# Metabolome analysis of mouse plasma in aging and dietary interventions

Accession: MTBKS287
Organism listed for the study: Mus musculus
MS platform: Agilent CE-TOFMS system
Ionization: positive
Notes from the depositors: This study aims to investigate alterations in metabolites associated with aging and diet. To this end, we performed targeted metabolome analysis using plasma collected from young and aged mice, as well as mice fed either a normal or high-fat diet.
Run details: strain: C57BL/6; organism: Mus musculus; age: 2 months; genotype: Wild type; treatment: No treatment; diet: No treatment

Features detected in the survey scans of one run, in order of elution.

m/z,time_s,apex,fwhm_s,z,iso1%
87.077,1522,2.2e3,5,-,-
66.625,1523,4.6e3,5,-,-
425.213,1524,6.2e3,6,-,-
107.069,1524,4.1e3,25,-,-
84.959,1524,2.5e3,6,-,-
66.841,1524,3.6e3,4,-,-
66.672,1526,4.2e3,7,-,-
129.033,1526,6.5e3,19,-,-
67.242,1527,2.9e3,5,-,-
87.081,1528,2.9e3,91,-,-
267.228,1528,2.5e3,7,-,-
425.220,1528,6.5e3,9,-,-
297.239,1528,3.0e3,37,-,-
153.035,1529,7.4e3,7,-,-
101.013,1529,2.4e3,17,-,-
64.016,1530,2.9e3,11,-,-
67.276,1531,2.8e3,12,-,-
66.898,1532,3.7e3,7,-,-
67.219,1532,2.8e3,6,-,-
267.235,1532,2.4e3,15,-,-
68.075,1532,2.8e3,5,-,-
182.038,1533,2.9e3,4,-,-
377.323,1534,3.3e3,3,-,-
153.031,1534,7.5e3,27,-,-
116.996,1534,5.4e3,27,-,-
67.427,1535,2.4e3,7,-,-
425.213,1536,6.5e3,4,-,-
84.962,1536,2.6e3,13,-,-
68.021,1536,4.5e3,21,-,-
66.672,1536,4.4e3,4,-,-
129.029,1539,7.2e3,32,-,-
51.106,1540,2.4e3,24,-,-
68.998,1542,6.0e3,129,-,-
83.149,1542,2.6e3,29,-,-
162.995,1544,3.9e3,19,-,-
297.245,1544,2.6e3,9,-,-
377.330,1545,3.0e3,19,-,-
68.020,1546,4.1e3,4,-,-
64.803,1546,2.2e3,5,-,-
66.362,1547,6.3e3,13,-,-
87.081,1547,2.8e3,40,-,-
129.033,1548,6.3e3,8,-,-
66.399,1548,6.0e3,7,-,-
97.211,1549,2.3e3,5,-,-
64.017,1550,2.9e3,27,-,-
153.035,1552,7.2e3,16,-,-
162.991,1552,4.7e3,11,-,-
165.063,1552,7.0e3,89,-,-
182.033,1552,3.6e3,33,-,-
164.985,1552,2.2e3,18,-,-
66.029,1553,8.8e3,4,-,-
67.181,1553,3.1e3,6,-,-
68.071,1554,2.7e3,11,-,-
66.926,1555,3.5e3,5,-,-
66.427,1556,5.8e3,5,-,-
67.219,1556,2.9e3,4,-,-
67.522,1556,2.2e3,6,-,-
135.028,1557,2.9e3,7,-,-
107.073,1558,3.4e3,14,-,-
66.446,1559,5.6e3,3,-,-
93.050,1560,3.7e3,9,-,-
297.239,1560,2.9e3,14,-,-
153.035,1562,6.6e3,7,-,-
93.053,1562,3.5e3,5,-,-
66.550,1562,4.8e3,5,-,-
107.069,1565,3.8e3,12,-,-
67.026,1565,3.3e3,8,-,-
297.245,1565,2.6e3,14,-,-
158.089,1566,3.4e3,1038,-,-
66.945,1566,3.3e3,4,-,-
101.009,1567,2.3e3,27,-,-
64.942,1567,2.3e3,9,-,-
153.035,1568,7.3e3,3,-,-
425.220,1568,6.5e3,13,-,-
162.991,1568,4.6e3,9,-,-
66.625,1568,4.4e3,3,-,-
135.024,1568,4.0e3,10,-,-
67.503,1568,2.3e3,5,-,-
66.691,1569,4.4e3,5,-,-
83.149,1569,2.6e3,15,-,-
164.985,1569,2.6e3,21,-,-
67.399,1569,2.3e3,10,-,-
66.211,1570,8.5e3,5,-,-
66.870,1570,3.6e3,7,-,-
68.022,1570,4.3e3,17,-,-
51.106,1572,2.3e3,39,-,-
297.239,1572,2.8e3,16,1,27
66.389,1573,6.2e3,5,-,-
68.074,1573,2.8e3,5,-,-
425.213,1574,6.6e3,11,-,-
297.245,1574,2.3e3,5,-,-
153.031,1574,7.3e3,21,-,-
66.629,1575,4.5e3,6,-,-
195.019,1576,2.2e3,7,-,-
66.230,1576,8.1e3,7,-,-
66.573,1576,4.8e3,6,-,-
197.224,1576,2.3e3,8,-,-
129.029,1578,7.3e3,7,-,-
107.073,1578,3.6e3,17,-,-
67.243,1579,2.9e3,6,-,-
66.573,1580,4.8e3,6,-,-
97.203,1580,2.4e3,15,-,-
162.991,1580,5.5e3,20,-,-
153.035,1581,7.4e3,19,-,-
116.991,1581,6.6e3,9,-,-
162.995,1581,5.1e3,8,-,-
84.962,1581,3.3e3,101,-,-
84.077,1581,2.3e3,35,-,-
137.032,1581,2.2e3,45,-,-
66.917,1582,3.4e3,5,-,-
297.246,1583,2.8e3,11,-,-
129.033,1586,6.7e3,11,-,-
66.700,1586,4.1e3,6,-,-
107.069,1586,3.9e3,8,-,-
93.050,1586,3.5e3,4,-,-
66.230,1587,8.3e3,5,-,-
116.986,1587,4.8e3,7,-,-
385.299,1587,2.4e3,6,-,-
425.220,1589,6.9e3,17,-,-
182.033,1589,3.4e3,57,-,-
203.078,1589,2.7e3,135,-,-
67.361,1589,2.6e3,6,-,-
67.026,1590,3.2e3,7,-,-
161.059,1590,2.9e3,251,-,-
67.503,1590,2.3e3,5,-,-
67.484,1592,2.4e3,5,-,-
129.029,1592,7.2e3,10,-,-
66.695,1594,4.1e3,5,-,-
84.959,1594,2.7e3,9,-,-
121.005,1594,2.3e3,23,-,-
153.031,1595,7.0e3,7,-,-
66.455,1595,5.4e3,5,-,-
66.535,1595,5.3e3,6,-,-
197.224,1595,2.4e3,7,-,-
68.017,1596,4.5e3,16,-,-
66.611,1596,4.5e3,9,-,-
93.051,1596,4.1e3,35,-,-
97.172,1596,4.0e3,13,-,-
267.229,1596,2.4e3,29,-,-
66.230,1596,8.2e3,5,-,-
425.213,1596,6.8e3,6,-,-
182.038,1596,2.8e3,6,-,-
67.224,1597,2.8e3,6,-,-
67.162,1598,3.9e3,11,-,-
66.969,1598,3.2e3,9,-,-
66.728,1598,4.1e3,8,-,-
457.353,1598,3.1e3,135,-,-
101.013,1598,2.2e3,5,-,-
64.812,1599,2.2e3,6,-,-
66.761,1600,3.9e3,6,-,-
297.245,1600,2.9e3,26,-,-
425.219,1600,6.6e3,12,-,-
107.073,1602,3.4e3,9,-,-
64.914,1602,2.2e3,4,-,-
66.766,1602,4.0e3,5,-,-
297.239,1603,2.9e3,9,-,-
97.216,1603,2.4e3,6,-,-
135.028,1604,3.4e3,57,-,-
267.228,1605,2.6e3,5,-,-
67.209,1606,3.1e3,5,-,-
66.253,1606,8.0e3,6,-,-
66.314,1606,6.8e3,3,-,-
66.408,1607,6.0e3,5,-,-
385.291,1607,2.6e3,15,-,-
84.959,1608,2.4e3,11,-,-
66.578,1609,4.9e3,8,-,-
66.917,1609,3.3e3,3,-,-
64.905,1609,2.2e3,5,-,-
66.277,1610,7.3e3,7,-,-
66.230,1610,8.4e3,12,-,-
129.033,1610,7.8e3,43,-,-
68.072,1610,2.4e3,4,-,-
267.234,1610,2.2e3,15,-,-
153.035,1612,6.5e3,3,-,-
425.213,1612,6.4e3,4,-,-
165.014,1612,2.6e3,20,-,-
51.105,1612,2.4e3,34,-,-
162.995,1613,4.5e3,5,-,-
135.023,1613,3.7e3,5,-,-
83.149,1614,2.8e3,37,-,-
267.235,1616,2.3e3,13,-,-
69.000,1616,4.9e3,8,-,-
67.181,1618,3.2e3,6,-,-
101.009,1618,2.3e3,59,-,-
153.035,1618,7.0e3,3,-,-
195.025,1618,2.3e3,46,-,-
97.212,1619,2.4e3,7,-,-
66.024,1620,8.9e3,3,-,-
67.370,1620,2.4e3,6,-,-
165.007,1621,2.3e3,7,-,-
93.051,1622,3.8e3,33,-,-
135.024,1622,3.3e3,9,-,-
182.038,1622,3.0e3,6,-,-
66.723,1623,4.1e3,5,-,-
385.291,1623,2.2e3,3,-,-
67.021,1624,3.4e3,7,-,-
164.985,1624,2.2e3,20,-,-
425.219,1624,6.7e3,18,-,-
97.219,1624,2.4e3,4,-,-
297.239,1626,3.4e3,19,-,-
153.031,1628,7.6e3,13,-,-
93.053,1628,3.4e3,9,-,-
66.474,1630,5.4e3,7,-,-
117.010,1630,2.5e3,5,-,-
66.766,1632,4.0e3,5,-,-
67.455,1632,2.2e3,4,-,-
93.092,1634,5.4e3,1580,-,-
107.072,1634,3.7e3,33,-,-
116.996,1636,5.2e3,13,-,-
135.024,1636,3.3e3,12,-,-
129.029,1636,6.6e3,5,-,-
83.149,1637,2.6e3,11,-,-
153.035,1638,7.2e3,26,-,-
182.038,1638,3.0e3,5,-,-
162.991,1638,4.8e3,55,-,-
164.985,1639,2.5e3,35,-,-
487.358,1640,3.4e3,290,-,-
64.980,1640,2.6e3,10,-,-
267.228,1640,2.4e3,11,-,-
425.220,1641,6.5e3,11,-,-
66.832,1641,3.6e3,4,-,-
297.245,1641,2.6e3,19,-,-
66.029,1642,8.6e3,8,-,-
67.171,1642,3.4e3,15,-,-
64.877,1642,2.2e3,5,-,-
182.033,1644,3.2e3,21,-,-
67.002,1644,3.2e3,7,-,-
97.171,1644,3.9e3,51,-,-
297.239,1644,2.8e3,13,-,-
135.028,1646,3.2e3,4,-,-
385.291,1646,2.6e3,12,1,27
84.961,1646,2.5e3,9,-,-
425.213,1647,6.7e3,15,-,-
67.191,1648,3.3e3,5,-,-
51.106,1648,2.3e3,9,-,-
67.427,1649,2.4e3,8,-,-
425.220,1650,7.1e3,8,-,-
67.238,1650,2.9e3,7,-,-
165.015,1650,2.5e3,35,-,-
64.891,1650,2.2e3,5,-,-
107.069,1651,3.7e3,6,-,-
97.211,1652,2.5e3,6,-,-
69.000,1653,5.2e3,5,-,-
153.035,1654,6.6e3,10,-,-
129.033,1654,6.5e3,15,-,-
64.017,1654,3.3e3,100,-,-
116.986,1656,4.5e3,5,-,-
297.245,1656,2.4e3,8,-,-
107.073,1658,3.5e3,11,-,-
385.298,1658,2.4e3,6,1,30
162.995,1659,3.9e3,9,-,-
165.007,1661,2.5e3,9,-,-
68.019,1662,4.4e3,36,-,-
68.071,1664,2.7e3,9,-,-
267.228,1665,2.4e3,17,-,-
66.502,1666,5.7e3,5,-,-
116.986,1666,4.4e3,5,-,-
97.173,1666,3.8e3,5,-,-
425.212,1668,7.1e3,7,-,-
66.728,1668,4.0e3,5,-,-
84.959,1668,2.4e3,6,-,-
153.031,1669,7.1e3,27,-,-
60.082,1669,2.2e3,531,-,-
385.291,1670,2.5e3,43,-,-
66.592,1670,4.7e3,9,-,-
135.027,1670,3.4e3,20,-,-
97.172,1671,4.0e3,47,-,-
93.053,1671,3.4e3,8,-,-
297.245,1671,2.6e3,9,-,-
425.219,1672,6.7e3,25,-,-
162.990,1672,4.0e3,17,-,-
66.785,1672,3.7e3,4,-,-
83.149,1672,2.7e3,33,-,-
66.230,1673,8.2e3,5,-,-
107.072,1673,3.6e3,9,-,-
165.008,1673,2.5e3,7,-,-
66.804,1674,3.8e3,7,-,-
68.072,1676,2.5e3,7,-,-
197.224,1676,2.3e3,5,-,-
129.033,1676,7.2e3,15,-,-
67.257,1677,2.9e3,7,-,-
267.234,1677,2.3e3,15,-,-
66.498,1678,5.3e3,5,-,-
93.050,1678,3.4e3,5,-,-
64.020,1679,2.9e3,15,-,-
165.063,1680,8.3e3,201,-,-
66.371,1680,6.5e3,5,-,-
135.028,1680,3.9e3,72,-,-
203.078,1680,2.8e3,351,-,-
101.009,1680,2.8e3,26,-,-
153.035,1680,7.6e3,10,-,-
116.991,1680,6.8e3,3,-,-
162.990,1680,5.2e3,7,-,-
84.962,1680,3.3e3,59,-,-
165.014,1680,3.1e3,73,-,-
66.945,1680,3.1e3,5,-,-
297.245,1680,2.6e3,3,1,29
162.995,1681,3.6e3,12,-,-
66.761,1682,4.0e3,5,-,-
116.986,1684,5.4e3,4,-,-
68.023,1684,4.0e3,19,-,-
87.081,1684,3.0e3,113,-,-
65.991,1684,9.1e3,11,-,-
297.239,1684,2.7e3,19,-,-
182.033,1685,3.4e3,66,-,-
67.517,1686,2.4e3,3,-,-
107.072,1686,3.7e3,18,-,-
83.149,1687,2.6e3,27,-,-
67.332,1687,2.6e3,5,-,-
425.212,1688,6.5e3,6,-,-
129.029,1688,7.4e3,7,-,-
122.059,1689,2.6e3,552,-,-
97.203,1689,2.5e3,9,-,-
67.565,1690,2.2e3,7,-,-
66.799,1691,3.9e3,7,-,-
66.898,1692,3.6e3,5,-,-
64.016,1692,2.8e3,27,-,-
68.072,1692,2.6e3,7,-,-
87.084,1692,2.5e3,5,-,-
93.051,1692,3.7e3,24,-,-
51.106,1692,2.4e3,69,-,-
68.023,1694,4.1e3,5,-,-
66.338,1695,6.7e3,8,-,-
66.973,1696,3.5e3,6,-,-
425.213,1698,6.5e3,12,-,-
66.907,1698,3.4e3,10,-,-
67.474,1698,2.4e3,5,-,-
66.277,1699,7.5e3,13,-,-
66.488,1699,5.4e3,7,-,-
66.611,1699,4.6e3,6,-,-
64.980,1699,2.8e3,7,-,-
164.985,1699,2.5e3,73,-,-
66.860,1700,3.7e3,7,-,-
67.257,1700,2.8e3,5,-,-
65.991,1700,8.9e3,6,-,-
66.936,1700,3.3e3,5,-,-
66.314,1701,7.2e3,14,-,-
129.029,1701,7.2e3,7,-,-
162.995,1701,3.8e3,8,-,-
267.229,1702,2.3e3,11,-,-
68.998,1702,6.1e3,111,-,-
153.035,1703,7.1e3,21,-,-
197.229,1704,2.7e3,143,-,-
84.959,1704,2.5e3,19,-,-
385.298,1704,2.4e3,5,-,-
297.239,1704,3.1e3,5,-,-
68.076,1704,2.7e3,5,-,-
116.996,1706,5.2e3,17,-,-
67.247,1706,2.9e3,7,-,-
66.526,1706,5.4e3,6,-,-
135.024,1706,3.4e3,6,-,-
67.276,1707,2.6e3,9,-,-
64.020,1708,2.9e3,11,-,-
66.230,1709,8.7e3,15,-,-
66.752,1710,4.0e3,6,-,-
68.080,1710,2.7e3,7,-,-
67.171,1711,3.5e3,7,-,-
107.069,1712,3.9e3,7,-,-
297.245,1712,2.8e3,8,-,-
385.291,1712,2.5e3,24,-,-
267.234,1712,2.3e3,9,-,-
116.996,1713,5.1e3,4,-,-
457.353,1713,3.4e3,151,-,-
93.053,1713,3.4e3,5,-,-
87.079,1713,2.7e3,6,-,-
87.084,1715,2.7e3,8,-,-
311.254,1716,5.2e3,83,-,-
83.149,1718,2.7e3,7,-,-
197.229,1718,2.6e3,48,-,-
67.522,1718,2.2e3,6,-,-
129.029,1718,7.9e3,7,-,-
425.213,1720,6.7e3,5,-,-
107.073,1720,4.1e3,28,-,-
125.039,1721,3.2e3,469,-,-
64.015,1721,2.8e3,6,-,-
66.338,1722,6.8e3,6,-,-
66.484,1722,5.6e3,6,-,-
297.245,1722,2.7e3,9,-,-
66.870,1723,3.6e3,5,-,-
116.996,1724,6.2e3,13,-,-
182.038,1724,2.9e3,10,-,-
101.009,1724,2.4e3,49,-,-
137.032,1724,2.3e3,53,-,-
68.020,1724,4.2e3,15,-,-
93.050,1724,3.8e3,12,-,-
101.013,1724,2.3e3,11,-,-
267.234,1725,2.2e3,5,-,-
84.077,1726,2.3e3,184,-,-
153.031,1727,7.9e3,10,-,-
162.990,1728,4.8e3,43,-,-
64.020,1728,3.1e3,33,-,-
67.247,1728,2.9e3,7,-,-
267.228,1728,2.4e3,17,-,-
66.582,1728,4.8e3,8,-,-
425.220,1730,6.5e3,36,-,-
51.106,1730,2.4e3,63,-,-
64.016,1730,2.9e3,5,-,-
67.030,1731,3.0e3,7,-,-
67.295,1732,2.7e3,9,-,-
67.446,1732,2.5e3,5,-,-
